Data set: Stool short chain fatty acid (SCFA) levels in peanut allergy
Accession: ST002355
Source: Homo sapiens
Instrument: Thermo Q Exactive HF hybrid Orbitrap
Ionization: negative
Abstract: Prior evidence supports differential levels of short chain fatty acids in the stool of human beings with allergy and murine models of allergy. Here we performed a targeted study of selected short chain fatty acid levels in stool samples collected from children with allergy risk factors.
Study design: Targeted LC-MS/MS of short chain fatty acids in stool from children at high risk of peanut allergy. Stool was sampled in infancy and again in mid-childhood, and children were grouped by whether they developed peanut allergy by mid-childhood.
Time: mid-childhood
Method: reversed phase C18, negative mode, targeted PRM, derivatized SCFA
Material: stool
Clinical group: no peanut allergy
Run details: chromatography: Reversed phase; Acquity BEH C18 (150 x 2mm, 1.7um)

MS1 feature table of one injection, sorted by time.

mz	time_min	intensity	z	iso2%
421.0110	6.19	5.5e3	-	-
372.9030	6.19	5.5e3	-	-
225.0619	6.20	5.7e3	-	-
174.9970	6.20	8.0e3	-	-
488.8295	6.20	7.9e3	-	-
207.9843	6.20	7.8e3	-	-
313.0322	6.20	5.7e3	-	-
235.9905	6.21	1.8e4	-	-
162.9981	6.21	8.3e3	-	-
231.8714	6.21	6.2e3	-	-
156.9246	6.22	5.7e3	-	-
261.1348	6.22	1.0e4	-	-
369.9063	6.22	5.4e3	-	-
301.0121	6.23	6.2e3	-	-
237.9077	6.23	5.8e3	-	-
191.9309	6.23	5.4e3	-	-
333.8987	6.23	7.9e3	-	-
334.8812	6.23	5.5e3	-	-
207.9842	6.24	7.9e3	-	-
272.9214	6.25	5.5e3	-	-
174.8285	6.25	5.9e3	-	-
263.1504	6.25	1.4e4	-	-
191.9315	6.25	5.3e3	-	-
291.1104	6.26	1.2e4	-	-
320.0640	6.27	7.9e3	-	-
379.8216	6.27	5.7e3	-	-
353.9593	6.27	1.7e4	-	-
355.9571	6.27	1.0e4	-	-
311.8754	6.28	9.3e3	-	-
171.0269	6.28	5.8e3	-	-
302.0787	6.29	1.1e4	-	-
235.9907	6.29	1.7e4	-	-
216.8688	6.29	5.4e3	-	-
294.1293	6.29	1.5e4	-	-
296.0892	6.29	7.4e3	-	-
348.0844	6.29	7.3e3	-	-
175.9240	6.29	5.6e3	-	-
239.1290	6.30	6.8e3	-	-
197.0565	6.30	5.9e3	-	-
169.0498	6.30	5.5e3	-	-
322.1526	6.30	1.2e4	-	-
344.1105	6.31	8.7e3	-	-
200.9329	6.31	5.8e3	-	-
320.1184	6.31	8.5e3	-	-
350.0748	6.32	8.5e3	-	-
347.1374	6.32	7.4e3	-	-
382.1932	6.32	5.8e3	-	-
235.8633	6.33	1.6e4	-	-
163.0394	6.33	7.1e3	-	-
238.9948	6.33	6.2e3	-	-
204.9367	6.33	5.4e3	-	-
235.9905	6.34	1.7e4	-	-
207.9844	6.34	8.4e3	-	-
195.9243	6.34	5.6e3	-	-
279.1103	6.34	7.4e3	-	-
242.8748	6.34	6.9e3	-	-
256.9554	6.34	6.3e3	-	-
362.1841	6.34	5.9e3	-	-
198.8850	6.34	5.4e3	-	-
250.0474	6.35	5.8e3	-	-
370.8870	6.35	5.5e3	-	-
237.8976	6.35	7.0e3	-	-
175.8867	6.35	5.4e3	-	-
211.9924	6.36	6.7e3	-	-
248.9994	6.36	5.6e3	-	-
273.9237	6.36	5.6e3	-	-
327.8598	6.36	6.6e3	-	-
252.0265	6.36	6.3e3	-	-
429.8604	6.37	5.7e3	-	-
185.0273	6.37	5.4e3	-	-
219.9311	6.37	5.4e3	-	-
252.9960	6.38	5.8e3	-	-
283.9545	6.38	5.7e3	-	-
248.9189	6.38	5.5e3	-	-
161.9350	6.38	5.4e3	-	-
235.9905	6.38	1.7e4	-	-
207.9842	6.38	8.1e3	-	-
259.8826	6.38	5.8e3	-	-
302.8994	6.39	1.0e4	-	-
181.9372	6.39	6.0e3	-	-
218.8537	6.39	5.8e3	-	-
227.9983	6.40	5.4e3	-	-
214.0485	6.40	5.5e3	-	-
256.8899	6.41	9.3e3	-	-
212.9107	6.41	7.3e3	-	-
213.8875	6.42	5.8e3	-	-
216.8705	6.42	5.4e3	-	-
191.1446	6.42	1.6e4	-	-
318.8754	6.42	6.2e3	-	-
157.0863	6.43	8.1e3	-	-
252.9960	6.43	6.6e3	-	-
174.8285	6.43	6.4e3	-	-
315.1245	6.43	5.7e3	-	-
207.9843	6.43	8.1e3	-	-
235.9906	6.43	1.7e4	-	-
197.0565	6.43	9.3e3	-	-
293.0615	6.43	8.6e3	-	-
174.9966	6.44	8.1e3	-	-
202.9181	6.44	6.2e3	-	-
163.8463	6.44	5.9e3	-	-
